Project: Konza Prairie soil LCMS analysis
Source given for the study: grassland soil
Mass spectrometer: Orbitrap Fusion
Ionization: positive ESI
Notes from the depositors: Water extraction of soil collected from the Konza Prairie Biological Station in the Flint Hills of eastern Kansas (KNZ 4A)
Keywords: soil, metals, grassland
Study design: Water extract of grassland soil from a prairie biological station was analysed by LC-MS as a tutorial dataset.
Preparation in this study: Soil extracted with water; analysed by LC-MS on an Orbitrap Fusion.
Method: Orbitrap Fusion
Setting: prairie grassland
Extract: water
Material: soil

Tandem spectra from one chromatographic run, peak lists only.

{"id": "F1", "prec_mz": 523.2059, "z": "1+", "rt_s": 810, "msms": {"84.9835": 70, "86.0073": 13, "91.0565": 13, "96.9333": 20, "97.9071": 7, "110.0486": 7, "126.9507": 32, "127.9967": 15, "144.9377": 100, "145.9369": 54, "162.9573": 12, "164.0116": 10, "316.7268": 15, "402.0848": 6}}

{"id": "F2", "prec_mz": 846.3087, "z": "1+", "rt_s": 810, "msms": {"68.9656": 3, "84.8983": 33, "91.1230": 5, "97.0023": 4, "126.9389": 26, "144.9337": 61, "162.9823": 100}}

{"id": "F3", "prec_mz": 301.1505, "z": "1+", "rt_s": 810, "msms": {"69.9239": 84, "82.8958": 20, "84.0220": 14, "173.1022": 25, "177.9361": 11, "180.0632": 56, "181.0561": 73, "187.0118": 55, "197.1133": 100, "208.0932": 40, "209.0520": 52, "224.9919": 34, "267.0300": 96, "283.1933": 28}}

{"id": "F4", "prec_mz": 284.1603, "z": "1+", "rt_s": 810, "msms": {"115.9253": 42, "135.0997": 6, "139.0386": 5, "140.9634": 100, "169.0315": 16, "177.0995": 4, "180.9387": 18, "187.0607": 15, "207.0848": 6, "209.1101": 8, "213.0970": 64, "220.0234": 7, "222.0511": 4, "248.9902": 6}}

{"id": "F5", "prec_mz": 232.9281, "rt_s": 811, "msms": {"84.9264": 9, "87.9882": 12, "99.9942": 6, "113.8978": 9, "130.9234": 9, "141.0327": 9, "143.0783": 8, "158.8696": 15, "160.9358": 16, "168.9454": 29, "186.8261": 100, "191.0527": 7, "200.7922": 7, "204.9893": 35}}

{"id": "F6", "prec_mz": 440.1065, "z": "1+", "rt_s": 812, "msms": {"84.9081": 52, "90.8811": 3, "97.0190": 15, "98.9775": 4, "126.9473": 35, "144.8340": 100, "162.0802": 4, "163.1237": 10, "180.0640": 8, "198.1333": 5, "325.1398": 5}}

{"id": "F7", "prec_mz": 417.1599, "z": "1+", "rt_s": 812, "msms": {"84.9454": 100, "90.9306": 52, "97.0375": 54, "102.0387": 33, "144.9700": 52, "174.1689": 26, "186.0439": 25, "290.9930": 30, "291.8112": 24, "297.1125": 41, "301.2902": 29, "308.3548": 47, "339.1118": 27, "340.8944": 87}}

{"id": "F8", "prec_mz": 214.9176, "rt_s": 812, "msms": {"57.0396": 51, "70.0356": 54, "71.9896": 93, "73.9410": 93, "95.0276": 100, "98.9603": 31, "110.9416": 36, "116.0569": 68, "121.0163": 79, "141.0034": 45, "154.9268": 50, "180.0586": 32, "183.0745": 44, "198.1607": 59}}

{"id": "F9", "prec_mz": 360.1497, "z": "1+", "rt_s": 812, "msms": {"69.9807": 32, "85.0443": 100, "96.8999": 31, "104.9144": 26, "108.9888": 18, "116.0948": 57, "127.0847": 63, "144.0564": 34, "144.8579": 65, "162.9731": 72, "186.1310": 44, "196.1686": 16, "242.0381": 76, "245.1393": 16}}

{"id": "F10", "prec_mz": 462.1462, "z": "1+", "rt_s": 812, "msms": {"72.9255": 11, "90.9171": 11, "144.9394": 3, "149.0252": 22, "167.0067": 11, "173.1989": 3, "223.1050": 4, "224.9329": 15, "324.9553": 9, "339.0209": 3, "340.9258": 43, "355.0504": 3, "357.8383": 3, "358.8676": 100}}

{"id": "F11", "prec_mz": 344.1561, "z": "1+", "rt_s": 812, "msms": {"69.9466": 66, "87.1039": 10, "133.0219": 15, "194.8880": 39, "196.0160": 13, "212.0029": 12, "212.9168": 28, "223.0389": 18, "230.0351": 74, "240.0331": 42, "268.0509": 62, "293.0703": 42, "310.0546": 100, "327.0096": 20}}

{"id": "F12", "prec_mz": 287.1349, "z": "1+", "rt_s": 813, "msms": {"81.0085": 10, "86.9883": 10, "109.9618": 6, "125.0784": 6, "150.0284": 6, "154.9433": 7, "172.9864": 49, "178.0384": 17, "182.9621": 100, "194.9709": 7, "210.0539": 13, "211.0799": 42, "252.9897": 89, "269.7925": 6}}

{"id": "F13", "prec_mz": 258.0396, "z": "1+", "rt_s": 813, "msms": {"69.9712": 9, "154.0836": 8, "157.9844": 8, "159.8648": 13, "163.0485": 9, "165.9487": 78, "167.8562": 100, "184.0041": 19, "187.0383": 11, "194.0123": 14, "198.1282": 11, "199.0648": 10, "211.9366": 34, "226.0609": 17}}

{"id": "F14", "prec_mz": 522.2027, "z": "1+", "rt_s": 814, "msms": {"68.9050": 3, "84.8933": 57, "90.9612": 12, "96.9767": 11, "108.9163": 13, "126.9597": 65, "144.9735": 100, "158.9736": 3, "162.9664": 14, "180.9834": 11, "241.0174": 3, "263.1554": 4, "400.9366": 9, "418.9358": 10}}

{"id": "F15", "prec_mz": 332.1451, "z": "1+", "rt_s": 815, "msms": {"69.8968": 58, "73.9792": 8, "149.0055": 3, "153.0147": 6, "171.0472": 23, "181.0226": 6, "199.0243": 5, "203.0407": 3, "209.1401": 4, "212.9736": 5, "226.8428": 4, "231.1023": 100, "286.1237": 3, "332.1439": 5}}

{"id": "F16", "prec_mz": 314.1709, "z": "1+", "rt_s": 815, "msms": {"70.0407": 70, "91.0491": 21, "91.9520": 16, "116.0384": 19, "127.1127": 7, "148.9070": 17, "149.9247": 7, "153.0283": 12, "154.9730": 5, "170.9907": 63, "199.0702": 12, "213.1395": 100, "241.7641": 2, "249.8340": 2}}

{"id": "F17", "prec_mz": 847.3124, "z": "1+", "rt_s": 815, "msms": {"84.9799": 45, "90.9824": 8, "115.0293": 6, "126.9957": 39, "144.9990": 65, "145.8605": 16, "162.1813": 6, "163.0057": 100, "163.9578": 33, "324.9944": 5, "363.2268": 2, "386.6895": 6}}

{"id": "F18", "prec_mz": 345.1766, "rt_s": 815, "msms": {"69.9809": 61, "147.0720": 26, "156.9816": 100, "180.0636": 47, "181.0007": 33, "196.0901": 23, "208.0498": 48, "209.0708": 24, "226.0287": 36, "244.0467": 88, "269.0483": 25, "285.0284": 74, "286.1119": 51, "303.0585": 79}}

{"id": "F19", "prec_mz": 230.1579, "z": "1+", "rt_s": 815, "msms": {"69.9242": 33, "70.9644": 17, "86.0421": 72, "87.0243": 68, "95.0486": 5, "114.0111": 8, "115.9764": 93, "117.0875": 100, "128.0946": 15, "144.0033": 5, "170.0703": 5, "171.8282": 5, "177.0034": 4, "212.0774": 11}}

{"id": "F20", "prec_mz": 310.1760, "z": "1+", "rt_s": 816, "msms": {"69.9370": 46, "98.0894": 13, "115.9816": 11, "126.0304": 15, "138.0002": 20, "143.9602": 5, "167.0353": 8, "167.9507": 3, "195.0976": 4, "202.0510": 3, "205.0090": 3, "212.2398": 2, "213.1194": 100, "292.9901": 4}}

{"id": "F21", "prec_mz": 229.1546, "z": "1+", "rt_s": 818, "msms": {"69.9231": 27, "85.9908": 66, "115.9741": 100}}

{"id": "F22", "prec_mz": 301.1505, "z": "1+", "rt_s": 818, "msms": {"69.9067": 71, "172.9821": 14, "178.0192": 10, "180.0041": 19, "181.0029": 35, "187.0680": 51, "195.0126": 11, "196.9989": 100, "208.1378": 14, "209.0401": 30, "224.1737": 15, "225.0251": 35, "267.0183": 83, "283.1151": 15}}

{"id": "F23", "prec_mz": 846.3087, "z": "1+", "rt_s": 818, "msms": {"68.9174": 3, "84.9091": 34, "96.8669": 4, "99.0654": 3, "109.0038": 4, "126.9501": 15, "144.9772": 51, "162.9853": 100}}

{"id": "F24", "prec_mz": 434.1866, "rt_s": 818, "msms": {"60.9684": 15, "74.8900": 24, "84.9501": 56, "90.9517": 56, "92.9238": 70, "97.0137": 40, "127.1631": 55, "144.9134": 100, "163.0095": 87, "181.9344": 19, "190.8917": 11, "263.0124": 32, "272.0282": 23, "370.2020": 11}}

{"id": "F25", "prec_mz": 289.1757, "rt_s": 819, "msms": {"56.9115": 2, "84.0146": 10, "127.8627": 100, "142.9380": 8, "170.0446": 6, "200.1565": 2}}

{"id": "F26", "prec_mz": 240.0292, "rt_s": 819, "msms": {"106.9891": 6, "108.9045": 5, "123.0289": 60, "140.0703": 5, "157.0355": 5, "165.9308": 100, "167.9494": 81, "182.0803": 8, "183.9702": 13, "185.2381": 8, "185.9431": 10, "194.0728": 8, "208.2101": 5, "212.0602": 8}}

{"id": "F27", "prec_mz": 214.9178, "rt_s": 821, "msms": {"80.9779": 100, "82.9870": 38, "94.9358": 48, "105.0110": 53, "108.9774": 98, "115.9924": 83, "116.9521": 38, "136.8688": 38, "150.8972": 76, "154.9532": 76, "157.0251": 36, "168.9056": 76, "170.0692": 41, "176.8854": 38}}

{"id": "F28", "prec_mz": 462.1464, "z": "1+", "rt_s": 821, "msms": {"90.8932": 13, "128.0076": 10, "148.9344": 24, "172.9722": 11, "223.0368": 8, "224.9298": 9, "302.1672": 9, "324.9471": 11, "340.9219": 61, "342.9528": 7, "358.8744": 100, "360.8528": 4, "373.0250": 5, "429.1575": 5}}

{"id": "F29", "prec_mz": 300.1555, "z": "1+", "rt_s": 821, "msms": {"59.9002": 6, "69.8931": 78, "94.9659": 4, "97.0663": 2, "116.0546": 15, "139.0593": 5, "156.9466": 100, "162.0526": 2, "184.9308": 17, "197.1768": 9, "211.0499": 2, "213.1740": 57, "229.0954": 4, "282.0787": 2}}

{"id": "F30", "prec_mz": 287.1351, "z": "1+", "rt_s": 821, "msms": {"69.9213": 48, "80.9419": 7, "86.9465": 6, "124.8924": 11, "150.0310": 9, "155.0337": 11, "173.0770": 75, "177.9311": 10, "183.0692": 88, "209.1342": 8, "210.0585": 12, "210.9939": 53, "252.0934": 7, "253.0188": 100}}

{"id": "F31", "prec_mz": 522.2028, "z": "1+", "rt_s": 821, "msms": {"60.9403": 4, "85.0336": 28, "90.8743": 13, "96.9000": 19, "108.9571": 14, "127.0153": 45, "144.9719": 100, "162.9529": 44, "180.9191": 6, "288.9984": 5, "324.9289": 7, "342.0095": 4, "401.0582": 6, "418.8857": 6}}

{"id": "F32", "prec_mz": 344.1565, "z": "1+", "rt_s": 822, "msms": {"69.9833": 88, "85.0334": 22, "148.9246": 17, "195.1118": 32, "213.0647": 50, "222.7511": 15, "230.1023": 75, "240.0623": 24, "251.0248": 15, "267.1875": 18, "268.0998": 100, "292.9803": 33, "309.8674": 86, "326.9714": 51}}

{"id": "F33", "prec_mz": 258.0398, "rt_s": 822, "msms": {"70.9179": 9, "94.9740": 12, "109.0920": 13, "123.0827": 10, "142.0591": 16, "155.9104": 9, "165.9689": 87, "167.8876": 100, "171.0353": 9, "184.0207": 27, "186.1060": 17, "197.9877": 10, "211.9218": 28, "226.0869": 17}}

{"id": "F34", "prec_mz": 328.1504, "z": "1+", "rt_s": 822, "msms": {"69.9950": 100, "87.9857": 8, "110.0129": 5, "116.1240": 10, "125.0040": 23, "154.8940": 5, "166.8583": 17, "170.9067": 6, "184.9338": 84, "195.1829": 7, "196.0875": 33, "213.0598": 51, "231.1172": 32, "293.0401": 14}}

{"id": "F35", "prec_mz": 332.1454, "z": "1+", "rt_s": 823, "msms": {"69.9142": 59, "74.0560": 7, "106.0497": 3, "127.0691": 4, "148.9798": 3, "154.9534": 3, "171.0186": 19, "180.9989": 6, "184.8816": 3, "202.9797": 3, "209.0909": 9, "226.9759": 3, "230.9768": 100, "303.9446": 4}}

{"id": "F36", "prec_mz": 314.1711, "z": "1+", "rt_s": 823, "msms": {"69.9228": 82, "73.9299": 5, "90.9811": 53, "92.0696": 31, "116.0705": 25, "127.0308": 9, "148.8890": 26, "149.9585": 18, "153.0295": 11, "154.8089": 15, "170.9350": 60, "183.0658": 6, "198.9993": 11, "213.1160": 100}}

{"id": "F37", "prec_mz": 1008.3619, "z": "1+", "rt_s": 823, "msms": {"84.9274": 27, "97.0505": 2, "126.9817": 39, "144.9216": 61, "163.0452": 100, "187.1980": 3, "229.0451": 3, "265.1446": 3}}

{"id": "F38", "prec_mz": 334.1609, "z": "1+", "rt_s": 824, "msms": {"71.8968": 33, "87.9440": 10, "106.0226": 13, "127.0033": 12, "133.9211": 17, "141.9811": 17, "155.0099": 16, "159.0156": 20, "169.0700": 11, "171.0260": 11, "173.0421": 11, "183.0179": 35, "187.0515": 100, "201.0318": 30}}

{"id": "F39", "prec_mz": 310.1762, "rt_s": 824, "msms": {"70.0042": 25, "98.0910": 12, "108.9739": 2, "116.0142": 11, "125.9396": 24, "138.0175": 100, "143.9603": 28, "167.9991": 10, "186.0683": 5, "213.0630": 69}}

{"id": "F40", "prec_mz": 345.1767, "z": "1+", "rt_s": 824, "msms": {"70.0202": 59, "101.9600": 20, "115.9896": 18, "120.0477": 30, "180.0971": 52, "181.0499": 49, "208.1880": 71, "209.0199": 45, "226.0896": 16, "244.1263": 18, "284.9565": 61, "302.9727": 100, "309.9909": 18, "327.1488": 31}}

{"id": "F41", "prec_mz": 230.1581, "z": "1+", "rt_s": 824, "msms": {"69.0700": 4, "69.9023": 23, "82.9615": 4, "85.9687": 70, "86.9191": 41, "99.9557": 5, "116.0085": 100, "116.9565": 70, "128.0629": 12, "134.9478": 4, "141.9761": 4, "152.0463": 4, "166.0538": 8, "212.0515": 6}}

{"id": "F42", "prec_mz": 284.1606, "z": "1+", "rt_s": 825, "msms": {"70.0584": 100, "85.0010": 6, "116.0364": 15, "140.9007": 69, "147.0383": 4, "169.1582": 10, "181.0317": 9, "181.9371": 6, "186.9944": 5, "206.9096": 4, "213.1709": 57, "266.1573": 5, "267.0209": 6, "284.1646": 12}}

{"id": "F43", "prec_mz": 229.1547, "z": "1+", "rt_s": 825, "msms": {"68.9551": 3, "69.9562": 28, "85.9743": 70, "115.9815": 100}}

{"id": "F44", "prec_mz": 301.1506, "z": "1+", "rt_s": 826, "msms": {"69.9249": 91, "71.0344": 15, "157.1309": 33, "158.0499": 24, "172.9929": 11, "180.9571": 32, "187.1435": 70, "196.9055": 99, "208.1041": 11, "209.0694": 24, "214.1177": 17, "225.0235": 44, "267.0455": 100, "283.1098": 14}}

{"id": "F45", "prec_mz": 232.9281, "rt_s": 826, "msms": {"99.0380": 29, "102.8899": 29, "115.0280": 51, "127.0002": 27, "132.9974": 35, "154.8442": 27, "158.9949": 46, "160.9366": 53, "172.8998": 38, "175.2151": 41, "177.0079": 31, "186.9672": 100, "201.0023": 69, "215.0684": 35}}

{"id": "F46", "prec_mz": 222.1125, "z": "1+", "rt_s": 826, "msms": {"57.9301": 32, "58.9035": 3, "59.9122": 4, "69.9965": 2, "84.8820": 2, "90.9781": 46, "106.9183": 11, "117.9675": 21, "119.0027": 85, "134.9724": 100, "162.9897": 29, "178.0045": 26, "203.9435": 3}}

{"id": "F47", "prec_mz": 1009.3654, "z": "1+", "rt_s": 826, "msms": {"60.8882": 2, "84.9555": 22, "85.9511": 6, "96.8959": 6, "109.8725": 2, "127.0415": 34, "144.0892": 2, "144.8872": 92, "145.8970": 11, "162.8572": 100, "164.0468": 25, "271.3184": 4, "359.2145": 6}}

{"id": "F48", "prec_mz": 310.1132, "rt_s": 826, "msms": {"70.0176": 14, "83.9939": 2, "95.9008": 3, "97.9282": 8, "108.9776": 3, "116.0806": 5, "126.0053": 20, "137.9919": 100, "143.9660": 26, "167.1341": 3, "168.0201": 11, "185.9294": 4, "194.9215": 2, "213.0384": 44}}

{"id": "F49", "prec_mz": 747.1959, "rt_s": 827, "msms": {"80.8955": 6, "98.9656": 10, "144.9586": 14, "162.8079": 13, "226.1035": 3, "260.9413": 100, "261.7549": 5, "311.0405": 4, "344.2055": 4, "413.1479": 2}}

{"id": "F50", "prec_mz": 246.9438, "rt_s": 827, "msms": {"84.9007": 87, "108.9673": 34, "142.8809": 30, "147.0123": 26, "169.0223": 32, "173.0530": 28, "175.0188": 26, "176.9016": 94, "182.9594": 38, "186.9576": 100, "201.0548": 43, "204.8676": 40, "214.8624": 39, "229.0291": 67}}

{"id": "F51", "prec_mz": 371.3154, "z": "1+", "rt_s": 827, "msms": {"70.0296": 12, "90.9159": 13, "101.0271": 49, "110.9875": 66, "126.9877": 9, "128.9856": 100, "141.0621": 15, "146.9931": 38, "186.1051": 22, "203.0654": 17, "215.9948": 17, "284.9170": 33, "294.9226": 10, "339.3701": 13}}

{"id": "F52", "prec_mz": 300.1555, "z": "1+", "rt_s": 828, "msms": {"59.8995": 8, "69.9210": 82, "116.0905": 18, "151.8998": 3, "156.9910": 100, "176.9422": 3, "183.1134": 4, "185.0185": 11, "187.1413": 6, "197.0663": 4, "213.0486": 59, "220.9387": 9, "236.0950": 5, "254.1292": 3}}

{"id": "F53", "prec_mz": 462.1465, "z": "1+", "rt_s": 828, "msms": {"72.9727": 9, "90.9132": 15, "127.9559": 7, "148.9399": 23, "167.0705": 7, "173.0219": 11, "224.9901": 12, "244.0665": 5, "284.1667": 4, "302.1529": 11, "325.0428": 5, "341.0250": 47, "342.8985": 4, "358.9139": 100}}

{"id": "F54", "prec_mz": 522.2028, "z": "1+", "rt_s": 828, "msms": {"68.9841": 6, "84.9465": 59, "90.9646": 16, "96.9406": 18, "108.9930": 6, "126.9852": 61, "144.9251": 100, "162.9708": 87, "174.0036": 6, "371.9386": 6, "374.0088": 6, "387.8898": 8, "400.9143": 9, "418.9425": 16}}

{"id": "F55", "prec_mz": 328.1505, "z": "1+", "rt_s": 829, "msms": {"88.0357": 10, "116.0358": 23, "125.0227": 28, "152.9430": 8, "167.0158": 24, "167.8476": 6, "185.0537": 100, "196.0165": 41, "210.1718": 7, "213.0578": 72, "229.0824": 10, "231.1455": 33, "267.9839": 9, "293.0456": 28}}

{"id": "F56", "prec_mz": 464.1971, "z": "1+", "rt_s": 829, "msms": {"72.9388": 14, "74.9337": 14, "84.9040": 13, "90.9734": 15, "96.9219": 44, "103.0249": 100, "126.9487": 28, "162.8399": 28, "172.9822": 17, "225.0384": 12, "235.0149": 18, "343.0908": 31, "358.8320": 18, "360.8860": 64}}

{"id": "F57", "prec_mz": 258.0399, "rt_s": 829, "msms": {"56.8905": 11, "139.0755": 10, "141.9796": 47, "155.9987": 15, "165.9296": 65, "167.9522": 100, "183.9753": 15, "186.0513": 18, "187.0494": 14, "196.1292": 8, "198.1116": 11, "199.9302": 10, "212.0774": 31, "229.7624": 9}}

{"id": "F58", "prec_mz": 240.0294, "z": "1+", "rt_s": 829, "msms": {"95.0028": 5, "123.0316": 8, "134.9076": 7, "152.0781": 5, "158.9382": 9, "165.9328": 100, "167.9347": 76, "184.0561": 8, "185.9170": 8, "194.0081": 6, "211.8576": 8, "221.9556": 7, "222.9605": 5, "230.0188": 7}}

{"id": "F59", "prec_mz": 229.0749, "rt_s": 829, "msms": {"68.9961": 6, "69.9155": 28, "85.9510": 82, "116.0619": 100}}

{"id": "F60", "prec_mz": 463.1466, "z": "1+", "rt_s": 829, "msms": {"72.9301": 6, "90.9138": 12, "149.0460": 21, "150.0286": 13, "166.8316": 7, "167.9362": 11, "173.0014": 6, "174.0814": 8, "302.0620": 7, "341.0308": 16, "341.9374": 46, "343.9001": 8, "358.8878": 48, "359.8884": 100}}

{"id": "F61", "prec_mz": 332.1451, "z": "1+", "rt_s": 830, "msms": {"116.0198": 9, "148.9890": 9, "152.9353": 7, "171.1012": 24, "181.0424": 23, "184.9859": 6, "198.9878": 7, "203.1291": 8, "209.0889": 8, "213.0735": 8, "230.9454": 100, "236.2545": 12, "285.9753": 11, "303.8948": 11}}

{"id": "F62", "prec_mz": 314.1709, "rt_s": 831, "msms": {"73.8951": 17, "90.9593": 65, "91.9999": 34, "116.0003": 17, "148.9302": 22, "150.0340": 27, "153.0681": 8, "154.9493": 27, "170.9721": 58, "199.1290": 9, "211.2259": 5, "213.0402": 100, "214.0102": 5, "253.9442": 7}}

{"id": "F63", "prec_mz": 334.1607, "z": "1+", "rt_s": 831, "msms": {"72.0492": 30, "102.0756": 23, "126.9902": 10, "134.0072": 14, "141.9877": 11, "154.9425": 23, "159.0431": 24, "180.9798": 10, "183.0858": 37, "186.9743": 100, "197.0096": 18, "201.2008": 42, "204.9769": 11, "270.1179": 14}}

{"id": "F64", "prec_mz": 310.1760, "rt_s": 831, "msms": {"69.9138": 23, "96.0478": 3, "97.9754": 11, "116.0441": 10, "125.9462": 23, "126.8544": 2, "137.9430": 100, "143.9571": 24, "167.2003": 2, "167.9623": 11, "186.0546": 3, "194.9774": 2, "213.0240": 60, "213.7820": 2}}

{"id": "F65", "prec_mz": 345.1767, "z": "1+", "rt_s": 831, "msms": {"69.9459": 45, "116.0342": 24, "157.0533": 23, "171.9771": 23, "180.0605": 56, "181.1144": 55, "196.0725": 30, "208.0325": 59, "209.0156": 31, "226.0604": 37, "244.1306": 49, "284.9569": 76, "286.0948": 56, "303.0804": 100}}

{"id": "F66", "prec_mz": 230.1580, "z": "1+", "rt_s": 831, "msms": {"69.8977": 44, "70.9910": 11, "82.0820": 8, "86.0788": 100, "87.0253": 59, "97.9248": 7, "100.0014": 21, "115.9287": 75, "116.9310": 73, "121.0451": 9, "128.0299": 24, "134.0617": 8, "138.0888": 8, "211.9267": 11}}

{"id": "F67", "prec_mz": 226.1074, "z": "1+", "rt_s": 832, "msms": {"67.9045": 100, "124.1478": 8, "126.0227": 76, "134.0254": 6, "136.1096": 21, "148.1896": 7, "163.9280": 15, "165.9596": 11, "168.0431": 6, "179.9454": 9, "182.0379": 28, "194.0983": 31, "208.1863": 5, "209.1557": 5}}

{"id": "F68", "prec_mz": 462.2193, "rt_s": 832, "msms": {"72.8902": 9, "127.9888": 8, "149.0448": 17, "166.9797": 13, "172.9777": 15, "225.0444": 9, "244.1956": 7, "262.0103": 5, "302.1688": 11, "325.0481": 9, "333.2908": 4, "340.9920": 45, "358.8680": 100, "373.0427": 4}}

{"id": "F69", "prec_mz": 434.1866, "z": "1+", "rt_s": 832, "msms": {"60.8909": 23, "74.9379": 23, "90.9464": 62, "92.9821": 63, "126.9305": 73, "144.9669": 100, "162.9213": 87, "202.8807": 18, "244.2593": 20, "255.1453": 15, "265.1191": 27, "267.9640": 26, "272.0887": 41, "285.9761": 26}}

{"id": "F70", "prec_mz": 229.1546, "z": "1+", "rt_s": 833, "msms": {"68.9768": 7, "69.9313": 27, "86.0478": 77, "115.9725": 100}}

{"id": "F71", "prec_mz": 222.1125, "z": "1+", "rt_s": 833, "msms": {"57.9171": 47, "58.8996": 11, "90.9787": 55, "106.9719": 11, "116.0207": 2, "118.0605": 25, "118.9671": 100, "134.1786": 2, "134.9058": 99, "163.0268": 37, "178.0023": 29}}

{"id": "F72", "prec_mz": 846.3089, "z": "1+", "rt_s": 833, "msms": {"84.9611": 69, "90.9890": 24, "97.0790": 6, "126.8852": 55, "144.9714": 99, "162.9189": 100, "302.6842": 9, "390.1608": 6}}

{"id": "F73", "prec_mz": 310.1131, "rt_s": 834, "msms": {"69.9118": 39, "96.0076": 3, "97.9729": 16, "115.9737": 13, "125.8883": 29, "137.9974": 86, "143.9373": 22, "148.8439": 5, "157.0155": 2, "168.0267": 11, "186.0046": 6, "193.9623": 3, "195.1638": 4, "213.1198": 100}}

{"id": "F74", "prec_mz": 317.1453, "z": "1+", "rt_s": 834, "msms": {"154.0842": 7, "167.0246": 8, "173.0406": 9, "183.1246": 7, "194.9631": 17, "203.0605": 58, "213.0079": 46, "237.0403": 15, "240.1456": 12, "241.0247": 84, "282.2640": 11, "283.0826": 100, "300.3118": 7, "303.0769": 12}}

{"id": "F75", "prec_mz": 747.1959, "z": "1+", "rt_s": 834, "msms": {"72.0310": 4, "98.8739": 5, "109.0795": 16, "144.9957": 8, "212.9283": 4, "242.9086": 8, "260.9581": 100, "301.1173": 7, "344.2431": 4, "400.1583": 5}}

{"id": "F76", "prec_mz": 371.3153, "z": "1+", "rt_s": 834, "msms": {"70.0015": 14, "83.0189": 11, "90.8912": 28, "100.9623": 57, "110.9373": 100, "128.9361": 92, "146.9792": 67, "153.0334": 8, "176.9179": 9, "183.8583": 8, "283.0431": 10, "284.9258": 61, "295.1303": 8, "309.0020": 8}}

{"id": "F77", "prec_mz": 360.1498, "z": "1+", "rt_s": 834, "msms": {"70.9065": 10, "84.9239": 100, "90.9102": 15, "96.9923": 26, "104.9990": 21, "127.0158": 41, "133.1307": 9, "144.9413": 71, "163.0235": 37, "181.1170": 10, "199.0239": 15, "230.9443": 12, "282.0587": 8, "316.2373": 10}}

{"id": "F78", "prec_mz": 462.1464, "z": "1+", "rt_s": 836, "msms": {"72.9998": 10, "90.9569": 12, "128.0011": 9, "148.9071": 15, "167.0008": 7, "173.0662": 6, "223.0501": 6, "225.0448": 13, "302.1820": 7, "324.9630": 10, "340.9533": 44, "342.7931": 6, "358.8519": 100, "429.0455": 6}}

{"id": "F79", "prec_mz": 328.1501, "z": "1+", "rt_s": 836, "msms": {"69.9531": 100, "87.9307": 8, "116.1319": 10, "124.9922": 20, "154.9948": 6, "167.0483": 15, "184.9164": 64, "196.0939": 15, "212.9976": 44, "219.9967": 6, "231.0029": 34, "233.9562": 5, "293.1386": 9, "311.1583": 5}}

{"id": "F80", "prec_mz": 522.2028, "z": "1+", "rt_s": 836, "msms": {"57.0487": 2, "60.9604": 4, "84.9593": 52, "90.8738": 21, "96.9716": 20, "108.9704": 5, "126.9494": 44, "144.9306": 100, "163.0212": 35, "229.0969": 3, "239.8846": 2, "270.7927": 4, "400.9843": 6, "419.0018": 6}}

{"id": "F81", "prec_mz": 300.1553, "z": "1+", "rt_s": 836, "msms": {"59.8861": 8, "69.9020": 100, "83.0966": 6, "85.0594": 5, "86.0510": 8, "116.0022": 10, "139.0502": 6, "156.9313": 81, "183.0781": 5, "185.0210": 6, "187.1320": 99, "209.0523": 5, "213.0534": 59, "220.8960": 7}}

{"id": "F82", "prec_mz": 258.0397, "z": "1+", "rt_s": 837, "msms": {"80.9721": 24, "83.9497": 10, "94.9712": 9, "123.0780": 100, "137.0861": 9, "139.9736": 20, "142.0064": 9, "165.9436": 16, "167.9677": 33, "181.1788": 5, "183.8546": 9, "196.0372": 8, "199.0962": 12, "212.1263": 22}}

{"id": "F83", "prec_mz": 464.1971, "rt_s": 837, "msms": {"91.0002": 22, "97.0370": 23, "102.9052": 60, "126.9367": 35, "144.9179": 31, "149.0117": 12, "163.0116": 18, "166.8268": 14, "175.1805": 13, "235.0965": 12, "343.0278": 41, "359.0799": 28, "360.0398": 12, "360.9991": 100}}

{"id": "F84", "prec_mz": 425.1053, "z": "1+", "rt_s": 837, "msms": {"68.8961": 15, "81.0792": 16, "84.8990": 47, "98.9372": 100, "110.8728": 30, "127.1049": 34, "129.0113": 50, "144.9343": 60, "146.9550": 22, "164.9734": 34, "225.0929": 13, "244.9867": 31, "305.3788": 14, "316.7225": 11}}

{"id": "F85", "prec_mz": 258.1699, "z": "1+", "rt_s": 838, "msms": {"56.9871": 5, "80.9630": 32, "83.9970": 17, "95.0365": 4, "101.0340": 4, "123.0612": 100, "139.9791": 11, "141.9662": 5, "165.9542": 17, "167.9272": 12, "183.9592": 4, "196.0511": 5, "198.9550": 4, "212.0146": 5}}

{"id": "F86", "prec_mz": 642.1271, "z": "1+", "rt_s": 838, "msms": {"212.9317": 53, "231.0714": 100, "231.9143": 54, "242.9067": 26, "248.8718": 31, "249.9094": 33, "274.0360": 30, "290.9273": 59, "291.9526": 64, "321.0002": 86, "322.0696": 78, "339.0619": 38, "339.8907": 30, "454.0409": 30}}

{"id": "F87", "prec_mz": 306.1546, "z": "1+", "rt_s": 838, "msms": {"57.9037": 4, "85.8720": 3, "130.0640": 3, "134.0505": 3, "143.8835": 4, "145.0069": 4, "171.0504": 5, "173.0300": 4, "185.0040": 5, "204.0021": 26, "248.0542": 100, "260.0538": 36, "270.0560": 19, "288.1165": 18}}

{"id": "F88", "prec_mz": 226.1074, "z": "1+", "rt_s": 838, "msms": {"67.9009": 100, "91.0187": 3, "119.0824": 3, "119.9748": 2, "125.9782": 61, "126.8992": 3, "134.0156": 4, "136.0378": 13, "146.0404": 3, "164.1199": 8, "165.8984": 5, "180.0154": 4, "182.1482": 11, "208.1771": 4}}

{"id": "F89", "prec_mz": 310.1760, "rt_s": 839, "msms": {"69.9619": 42, "98.0178": 17, "99.0550": 2, "116.0065": 15, "126.0095": 12, "137.9757": 17, "142.0556": 3, "143.9304": 3, "147.0004": 3, "148.9180": 2, "156.9538": 2, "195.0158": 6, "213.0260": 100, "293.1865": 2}}

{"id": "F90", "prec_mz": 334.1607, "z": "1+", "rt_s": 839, "msms": {"71.9287": 39, "102.0351": 16, "127.1511": 18, "129.9745": 8, "142.0046": 16, "154.8309": 11, "155.9942": 9, "159.0523": 27, "168.9555": 12, "183.1042": 36, "187.0566": 100, "197.2066": 24, "201.0766": 24, "270.1453": 21}}

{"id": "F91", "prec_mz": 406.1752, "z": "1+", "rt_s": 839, "msms": {"59.9343": 15, "84.0469": 19, "129.0023": 38, "146.9613": 24, "157.0941": 83, "239.2147": 24, "260.0996": 61, "267.0839": 15, "281.8687": 23, "303.0324": 22, "315.9615": 17, "326.2385": 100, "347.1200": 45, "388.2632": 46}}
